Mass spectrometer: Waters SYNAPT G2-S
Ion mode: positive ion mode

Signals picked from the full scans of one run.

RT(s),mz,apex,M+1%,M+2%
166,500.219,6.2e3,-,-
166,400.340,4.0e3,-,-
166,462.461,3.3e3,-,-
166,236.095,1.8e3,-,-
171,207.116,1.1e4,-,-
171,185.096,9.2e3,-,-
171,265.194,9.1e3,-,-
171,463.180,9.1e3,-,-
171,182.107,8.9e3,-,-
171,556.340,8.4e3,37,-
171,279.210,8.2e3,32,-
171,196.123,8.1e3,-,-
171,281.226,7.7e3,-,-
171,463.091,7.7e3,-,-
171,462.938,7.5e3,-,-
171,189.070,6.6e3,-,-
171,309.220,6.5e3,-,-
171,163.054,5.6e3,-,-
171,462.979,5.6e3,-,-
171,406.203,5.5e3,-,-
171,177.069,5.5e3,-,-
171,464.122,5.4e3,-,-
171,463.494,5.1e3,-,-
171,274.110,4.7e3,-,-
171,205.101,4.6e3,-,-
171,262.110,4.2e3,-,-
171,242.198,4.1e3,-,-
171,187.111,3.7e3,-,-
171,233.132,3.7e3,-,-
171,164.061,3.5e3,-,-
171,464.226,3.4e3,-,-
171,151.054,3.3e3,-,-
171,222.138,3.3e3,-,-
171,222.079,3.1e3,-,-
171,203.085,2.9e3,-,-
171,392.187,2.8e3,-,-
171,220.123,2.5e3,-,-
171,256.177,2.3e3,-,-
175,408.219,1.1e4,28,-
175,463.042,1.1e4,-,-
175,170.107,1.1e4,-,-
175,463.015,1.0e4,-,-
175,281.189,8.9e3,24,-
175,191.085,8.8e3,-,-
175,192.093,8.5e3,-,-
175,462.609,8.0e3,80,-
175,462.531,8.0e3,-,-
175,462.683,7.4e3,-,-
175,462.384,7.4e3,-,-
175,176.062,7.3e3,-,-
175,380.187,6.1e3,-,-
175,328.157,6.0e3,-,-
175,340.157,5.7e3,-,-
175,208.123,5.7e3,-,-
175,463.387,5.6e3,-,-
175,248.095,5.6e3,-,-
175,462.836,4.9e3,69,-
175,150.047,4.9e3,-,-
175,127.054,4.6e3,-,-
175,462.900,4.5e3,-,-
175,462.190,4.5e3,-,-
175,283.205,4.1e3,-,-
175,206.108,3.8e3,-,-
175,283.241,3.8e3,-,-
175,464.208,3.6e3,-,-
175,260.095,3.5e3,-,-
175,337.278,3.4e3,-,-
175,126.046,3.3e3,-,-
175,190.076,3.2e3,-,-
175,202.077,3.0e3,-,-
175,463.772,2.6e3,-,-
175,394.203,2.4e3,-,-
175,247.148,2.4e3,-,-
175,370.202,2.0e3,-,-
175,560.208,1.8e3,-,-
175,149.096,1.8e3,-,-
183,137.046,9.2e3,-,-
183,429.298,6.2e3,-,-
183,537.297,5.9e3,-,-
183,616.343,4.1e3,-,-
187,552.399,5.9e3,-,-
187,635.355,2.1e3,-,-
187,652.409,1.8e3,-,-
192,550.327,1.1e4,27,-
192,550.384,6.0e3,-,-
192,203.143,3.7e3,-,-
196,526.327,9.5e3,30,-
196,316.157,9.2e3,-,-
196,481.158,7.4e3,-,-
196,538.383,5.3e3,-,-
196,481.212,3.6e3,-,-
196,199.111,3.4e3,-,-
196,231.174,2.6e3,-,-
201,327.267,7.3e3,-,-
201,548.367,6.5e3,-,-
201,125.000,3.5e3,-,-
201,480.578,3.4e3,-,-
201,396.219,3.1e3,-,-
201,434.235,2.4e3,-,-
201,206.048,2.1e3,-,-
205,325.252,8.4e3,29,-
205,508.338,5.2e3,-,-
205,481.228,3.0e3,-,-
205,480.550,2.6e3,-,-
205,456.167,2.5e3,-,-
205,315.145,2.3e3,-,-
205,528.340,2.1e3,-,-
205,462.889,1.9e3,-,-
205,146.105,1.7e3,-,-
210,307.241,8.2e3,32,-
210,508.372,6.1e3,-,-
210,651.349,5.9e3,-,-
210,498.258,5.2e3,-,-
210,476.310,3.2e3,-,-
210,531.307,3.2e3,-,-
210,275.179,2.6e3,-,-
210,492.241,2.4e3,-,-
210,149.133,2.4e3,-,-
210,247.148,2.3e3,-,-
210,464.115,2.3e3,-,-
210,462.598,2.1e3,-,-
210,292.214,1.8e3,-,-
213,411.249,6.4e3,-,-
213,378.173,6.2e3,-,-
213,427.223,4.5e3,-,-
213,498.314,4.1e3,-,-
213,480.239,3.6e3,-,-
213,518.255,3.0e3,-,-
213,481.202,2.6e3,-,-
213,127.025,2.3e3,-,-
217,448.250,1.1e4,29,-
217,466.287,5.9e3,-,-
217,508.279,4.3e3,-,-
217,458.234,3.1e3,-,-
217,424.340,2.4e3,-,-
217,535.229,2.2e3,-,-
217,555.324,2.0e3,-,-
222,464.309,7.3e3,-,-
222,468.306,6.7e3,-,-
222,534.294,4.7e3,-,-
222,495.287,3.9e3,-,-
222,550.221,3.6e3,-,-
222,409.308,2.9e3,-,-
222,351.231,2.5e3,-,-
222,559.253,2.3e3,-,-
226,476.280,6.1e3,38,-
226,670.332,2.8e3,-,-
226,579.235,2.4e3,-,-
231,462.302,7.6e3,-,-
231,467.265,7.1e3,-,-
231,394.148,5.9e3,-,-
231,540.239,4.0e3,-,-
231,323.236,3.4e3,-,-
231,688.342,2.6e3,-,-
231,333.220,2.1e3,-,-
231,412.292,1.8e3,-,-
231,615.348,1.8e3,-,-
234,478.292,5.1e3,-,-
234,463.187,3.9e3,-,-
234,462.688,3.1e3,-,-
234,463.008,2.1e3,-,-
234,687.199,2.0e3,-,-
234,596.207,1.9e3,-,-
240,454.291,1.2e4,27,-
240,313.273,7.0e3,-,-
240,114.066,5.7e3,-,-
240,436.280,5.5e3,-,-
240,462.452,4.5e3,78,-
240,479.295,3.0e3,-,-
240,571.358,3.0e3,-,-
240,341.017,2.3e3,-,-
240,633.404,2.0e3,-,-
243,484.247,1.1e4,30,-
243,664.342,3.5e3,-,-
243,646.333,3.1e3,-,-
243,613.333,2.0e3,-,-
247,302.195,5.0e3,-,-
247,520.231,3.7e3,-,-
247,271.169,3.5e3,-,-
247,462.586,3.4e3,137,-
247,462.895,2.9e3,-,-
247,617.380,1.8e3,-,-
247,266.198,1.8e3,-,-
247,741.467,1.7e3,-,-
252,395.254,1.2e4,28,-
252,430.242,9.2e3,-,-
252,603.364,8.7e3,43,-
252,519.235,5.8e3,-,-
252,463.093,4.4e3,-,-
252,462.804,4.4e3,-,-
252,463.053,4.3e3,-,-
252,462.201,3.9e3,-,-
252,464.210,3.0e3,-,-
252,412.231,2.7e3,-,-
252,252.184,2.7e3,-,-
252,463.457,2.7e3,-,-
252,116.059,2.2e3,-,-
252,130.075,2.1e3,-,-
252,370.202,2.1e3,-,-
252,282.229,1.7e3,-,-
